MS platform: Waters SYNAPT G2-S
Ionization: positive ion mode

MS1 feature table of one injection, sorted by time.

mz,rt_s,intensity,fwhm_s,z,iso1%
122.969,845,3.3e2,28,-,-
248.864,845,3.1e2,28,-,-
201.403,845,2.9e2,36,-,-
160.963,845,2.8e2,48,-,-
461.739,845,2.0e2,36,-,-
192.930,850,1.2e3,40,-,-
172.862,850,7.7e2,64,-,-
173.869,850,5.7e2,51,-,-
171.420,850,4.3e2,28,-,-
308.865,850,4.0e2,48,-,-
265.868,850,3.0e2,31,-,-
231.960,850,2.9e2,33,-,-
295.837,854,9.7e2,60,-,-
392.817,854,5.2e2,36,-,-
460.814,854,4.4e2,20,-,-
187.404,854,4.1e2,40,-,-
204.948,854,3.9e2,43,-,-
193.947,854,3.2e2,43,-,-
248.906,854,2.2e2,40,-,-
284.925,854,2.1e2,36,-,-
172.409,854,1.7e2,35,-,-
287.919,858,8.2e2,40,-,-
412.755,858,4.6e2,56,-,-
185.892,858,3.9e2,48,-,-
297.876,858,2.7e2,32,-,-
309.866,858,2.7e2,35,-,-
263.875,858,2.3e2,28,-,-
172.922,858,2.1e2,40,-,-
288.868,858,2.0e2,28,-,-
363.790,862,3.4e2,61,-,-
223.873,862,2.5e2,40,-,-
342.183,862,1.9e2,35,-,-
412.768,862,1.8e2,28,-,-
402.814,867,3.3e2,28,-,-
238.937,867,3.2e2,40,-,-
128.971,870,4.7e2,61,-,-
334.822,874,3.9e2,56,-,-
260.864,874,3.9e2,25,-,-
217.893,874,3.0e2,28,-,-
112.977,874,2.5e2,31,-,-
186.923,874,2.0e2,40,-,-
193.932,878,5.2e2,28,-,-
